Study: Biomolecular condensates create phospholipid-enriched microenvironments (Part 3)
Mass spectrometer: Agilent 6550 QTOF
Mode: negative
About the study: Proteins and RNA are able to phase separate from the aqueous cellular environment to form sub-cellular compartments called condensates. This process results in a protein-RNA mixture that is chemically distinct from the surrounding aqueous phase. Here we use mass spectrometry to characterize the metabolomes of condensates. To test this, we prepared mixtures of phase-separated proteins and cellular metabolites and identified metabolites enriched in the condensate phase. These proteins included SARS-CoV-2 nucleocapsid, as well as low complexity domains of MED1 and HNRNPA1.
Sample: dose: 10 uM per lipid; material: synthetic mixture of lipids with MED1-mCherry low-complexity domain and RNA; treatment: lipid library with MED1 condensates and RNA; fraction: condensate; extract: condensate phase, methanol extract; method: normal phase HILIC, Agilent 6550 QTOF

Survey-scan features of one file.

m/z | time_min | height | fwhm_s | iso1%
1044.932 | 0.16 | 3.4e3 | 6 | -
228.940 | 0.24 | 4.2e3 | 17 | -
1088.920 | 0.30 | 3.0e3 | 11 | -
1094.928 | 0.40 | 3.9e3 | 19 | -
823.995 | 0.44 | 2.9e3 | 11 | -
1044.932 | 0.49 | 4.8e3 | 18 | -
126.905 | 0.59 | 5.5e4 | 14 | -
348.034 | 0.60 | 5.6e4 | 5 | -
400.030 | 0.60 | 5.6e4 | 8 | -
424.032 | 0.60 | 5.6e4 | 5 | -
454.001 | 0.60 | 5.5e4 | 5 | -
641.088 | 0.60 | 5.1e4 | 16 | -
375.046 | 0.60 | 5.1e4 | 7 | -
356.007 | 0.60 | 5.1e4 | 11 | -
325.041 | 0.60 | 5.0e4 | 8 | -
220.025 | 0.60 | 5.0e4 | 5 | -
416.037 | 0.60 | 4.9e4 | 4 | -
222.040 | 0.60 | 4.8e4 | 5 | -
334.023 | 0.60 | 4.7e4 | 5 | -
173.996 | 0.60 | 4.6e4 | 4 | -
284.000 | 0.60 | 4.6e4 | 8 | -
632.086 | 0.60 | 4.5e4 | 4 | -
431.087 | 0.60 | 4.4e4 | 11 | -
223.134 | 0.60 | 4.3e4 | 16 | -
294.061 | 0.60 | 4.2e4 | 4 | -
372.032 | 0.60 | 3.9e4 | 6 | -
171.068 | 0.60 | 3.6e4 | 14 | -
170.992 | 0.60 | 3.5e4 | 15 | -
100.934 | 0.60 | 3.4e4 | 9 | -
99.009 | 0.60 | 3.2e4 | 10 | -
295.037 | 0.62 | 4.2e4 | 5 | -
192.991 | 0.62 | 3.3e4 | 14 | -
373.017 | 0.64 | 4.7e4 | 16 | -
130.993 | 0.64 | 4.3e4 | 16 | -
226.995 | 0.64 | 3.5e4 | 13 | -
194.990 | 0.65 | 5.1e4 | 16 | -
118.993 | 0.65 | 5.1e4 | 16 | -
188.983 | 0.65 | 5.1e4 | 17 | -
277.180 | 0.65 | 3.6e4 | 15 | -
199.170 | 0.65 | 3.4e4 | 15 | -
